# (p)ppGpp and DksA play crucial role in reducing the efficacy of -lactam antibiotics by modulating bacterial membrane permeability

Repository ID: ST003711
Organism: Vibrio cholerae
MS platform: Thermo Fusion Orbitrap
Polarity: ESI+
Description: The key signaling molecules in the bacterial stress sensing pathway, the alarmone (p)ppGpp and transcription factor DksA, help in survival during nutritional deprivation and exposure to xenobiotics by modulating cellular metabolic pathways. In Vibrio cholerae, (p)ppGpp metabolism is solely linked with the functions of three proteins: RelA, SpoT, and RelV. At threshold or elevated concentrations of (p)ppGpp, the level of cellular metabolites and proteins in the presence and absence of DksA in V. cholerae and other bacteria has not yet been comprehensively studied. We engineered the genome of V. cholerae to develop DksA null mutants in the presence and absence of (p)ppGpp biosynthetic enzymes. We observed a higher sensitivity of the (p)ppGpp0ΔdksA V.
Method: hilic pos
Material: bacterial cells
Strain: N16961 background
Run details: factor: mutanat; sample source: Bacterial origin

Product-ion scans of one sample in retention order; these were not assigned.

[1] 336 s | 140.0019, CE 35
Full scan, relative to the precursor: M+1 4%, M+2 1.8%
69.0338|836
72.0624|789
94.0273|999
98.9844|916

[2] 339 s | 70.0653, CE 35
52.6665|145
62.1173|150
62.2090|155
70.0655|999

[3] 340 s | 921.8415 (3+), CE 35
72.2087|182
86.0967|736
93.0163|190
113.0867|223
126.7453|176
144.5690|175
153.6754|196
160.0431|195
173.5466|346
188.9883|177
197.1903|177
198.8338|183
199.6060|173
229.3259|169
269.4822|183
289.0865|999
331.1755|187
338.1376|199
400.6633|184
402.1709|919
403.1725|202
473.2098|912
474.2113|320
586.2915|299
656.9436|172
672.5519|185
1138.0693|195
1780.6200|230

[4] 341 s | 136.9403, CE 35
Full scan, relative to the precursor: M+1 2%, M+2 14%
81.0702|999
110.1194|693
125.1662|730

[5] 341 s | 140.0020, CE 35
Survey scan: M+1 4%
56.9340|826
69.0337|999
78.0802|816
89.9500|814
117.9358|866
128.1545|812

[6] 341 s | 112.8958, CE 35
64.0702|286
69.9617|293
112.8961|999

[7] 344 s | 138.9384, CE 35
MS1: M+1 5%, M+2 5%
57.0866|361
69.0338|999
121.0400|440

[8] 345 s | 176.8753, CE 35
74.0603|811
101.8559|240
118.0868|539
176.8757|999

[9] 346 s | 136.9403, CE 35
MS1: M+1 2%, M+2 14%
58.9128|999

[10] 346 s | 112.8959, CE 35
53.3258|294
74.1463|361
79.6468|363
81.8431|289
85.3820|337
112.8961|999

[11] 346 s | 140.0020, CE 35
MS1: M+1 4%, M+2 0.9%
52.9117|999
72.9147|939
88.0293|927
116.0731|901

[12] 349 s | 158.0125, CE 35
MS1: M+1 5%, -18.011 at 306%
58.0654|788
64.9977|620
70.0654|999
70.9047|438
146.8617|500

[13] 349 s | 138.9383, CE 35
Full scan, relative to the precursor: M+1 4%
56.9116|288
69.0338|999
105.0068|288
121.0401|374

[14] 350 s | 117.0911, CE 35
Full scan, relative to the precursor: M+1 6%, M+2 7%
59.0607|677
70.0656|172
72.0447|607
72.0812|999

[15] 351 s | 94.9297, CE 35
53.0186|600
53.9977|999
65.9658|654

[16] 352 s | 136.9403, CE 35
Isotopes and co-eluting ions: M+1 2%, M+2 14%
71.9198|470
81.0701|999
99.1274|590
119.0354|686

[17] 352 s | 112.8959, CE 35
86.9994|367
112.8961|999

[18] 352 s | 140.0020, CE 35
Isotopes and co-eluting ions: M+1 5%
51.5851|513
56.5984|490
57.3110|526
69.0338|999
72.5498|605
76.4527|699
81.0449|756
87.7675|549
94.4239|617
98.0691|513
138.3851|664

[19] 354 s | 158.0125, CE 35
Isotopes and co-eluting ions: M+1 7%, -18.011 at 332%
58.0654|794
70.0654|999
86.9374|500
126.9371|483
131.9622|468
138.1769|476

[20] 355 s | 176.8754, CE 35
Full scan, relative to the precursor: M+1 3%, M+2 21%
62.0340|300
68.0383|273
82.9857|315
87.0717|260
87.1224|318
87.9317|282
115.1450|265
118.0868|300
176.8759|999

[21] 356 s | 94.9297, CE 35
53.9978|999
77.9507|728

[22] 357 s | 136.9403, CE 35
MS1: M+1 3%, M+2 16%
59.9808|283
81.0701|490
103.9048|283
119.0355|999
133.1234|330

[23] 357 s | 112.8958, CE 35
50.6024|647
59.9738|729
68.4418|753
71.6482|835
85.2578|664
86.7303|672
88.7856|754
93.1460|741
93.7488|666
96.7713|765
112.8962|999

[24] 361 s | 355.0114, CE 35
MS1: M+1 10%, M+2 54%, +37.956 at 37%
65.0473|97
76.0100|99
79.0289|99
110.0325|103
114.9263|113
116.9953|105
132.0657|192
142.0739|180
143.0816|135
159.1848|110
160.0607|321
208.2278|134
247.0937|280
294.9916|240
308.1532|109
309.0074|283
353.2654|116
355.0124|999

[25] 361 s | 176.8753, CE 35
55.0326|361
59.0494|474
74.9391|370
76.0182|333
97.9815|329
136.0623|999
176.8764|768

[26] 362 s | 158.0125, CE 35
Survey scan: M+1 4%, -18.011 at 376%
52.9397|896
74.9399|999

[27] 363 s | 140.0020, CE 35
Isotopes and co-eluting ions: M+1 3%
69.0337|999
76.1000|477
81.0450|629
108.0399|389

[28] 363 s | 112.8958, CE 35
52.3259|950
64.6194|999
68.3911|922
70.4573|847
70.8242|995
72.7986|819
82.8000|878
83.6191|841

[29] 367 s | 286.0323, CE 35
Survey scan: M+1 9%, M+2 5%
72.8969|790
77.0201|786
143.8417|824
149.9945|999
150.0060|706

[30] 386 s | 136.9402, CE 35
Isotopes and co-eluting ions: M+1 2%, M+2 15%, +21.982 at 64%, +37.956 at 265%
81.0703|770
119.0356|999

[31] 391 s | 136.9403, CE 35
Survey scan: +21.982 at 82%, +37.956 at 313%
81.0701|462
82.9810|344
119.0355|999

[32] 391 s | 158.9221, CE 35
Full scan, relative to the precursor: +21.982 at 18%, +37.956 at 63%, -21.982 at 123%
52.9021|400
52.9573|434
53.9070|465
57.0441|435
58.0653|571
69.9485|488
72.0558|999

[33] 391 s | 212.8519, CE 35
94.9299|258
95.1283|178
147.8766|172
212.8527|999

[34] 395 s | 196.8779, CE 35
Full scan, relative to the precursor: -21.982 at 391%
60.0231|390
64.6493|408
91.4989|376
137.7526|414
181.9369|402
196.8786|999

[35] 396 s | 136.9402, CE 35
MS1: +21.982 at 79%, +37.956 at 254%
53.0565|378
55.9412|409
81.0701|538
94.0404|474
119.0355|999
133.9269|441

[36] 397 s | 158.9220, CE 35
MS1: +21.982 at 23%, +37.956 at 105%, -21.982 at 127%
51.1915|999
51.2798|834
54.6548|822
57.6927|686
63.5882|694
64.4489|706
77.7994|737
82.4116|769
87.0883|686
107.5323|891
113.3698|897

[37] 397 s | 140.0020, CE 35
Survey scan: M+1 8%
55.2598|737
69.0338|999
94.5799|598
98.9847|616
101.6024|769
117.8329|861

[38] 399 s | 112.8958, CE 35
53.0429|765
60.0056|791
73.0872|852
112.8962|999

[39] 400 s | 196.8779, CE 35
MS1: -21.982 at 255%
134.0894|372
167.9682|349
190.8980|409
196.8786|999

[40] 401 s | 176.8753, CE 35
52.9822|249
95.1109|280
101.9448|211
113.9137|228
119.0151|233
136.0626|278
176.8758|999

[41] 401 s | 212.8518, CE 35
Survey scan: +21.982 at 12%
94.9299|143
119.1491|135
212.8524|999

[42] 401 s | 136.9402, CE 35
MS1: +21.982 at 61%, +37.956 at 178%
63.8132|740
75.6086|632
81.3423|638
119.0356|999

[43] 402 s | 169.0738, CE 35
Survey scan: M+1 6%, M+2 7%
51.0571|513
58.0653|570
84.0812|954
94.9300|999
95.1128|511
96.0451|643
121.9332|525
148.0648|562
169.0767|538

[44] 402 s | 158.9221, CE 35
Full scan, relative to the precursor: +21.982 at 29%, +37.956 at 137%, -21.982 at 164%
58.0246|899
69.9947|999
80.0860|850
144.8396|859

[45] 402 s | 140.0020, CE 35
50.9609|928
66.9906|767
69.0338|999
101.0977|743
101.9017|729
133.8683|825

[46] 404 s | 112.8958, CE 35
76.0167|751
79.0457|778
95.9256|939
108.9658|999

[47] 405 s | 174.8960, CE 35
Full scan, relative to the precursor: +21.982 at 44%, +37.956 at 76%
72.0105|120
79.0191|116
96.9043|116
100.0763|999
140.9950|106

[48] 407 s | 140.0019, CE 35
70.2505|825
94.5692|899
112.5582|890
117.8683|999
131.2515|926

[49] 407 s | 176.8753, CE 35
53.0785|163
121.1423|176
136.0307|198
136.0622|265
142.8158|180
146.9173|182
176.8760|999

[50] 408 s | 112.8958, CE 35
60.0161|856
68.0337|999
76.9805|847

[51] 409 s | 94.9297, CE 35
57.0895|945
61.1044|999
63.5112|964
66.2754|935
71.7176|940
82.4496|894
86.7911|860
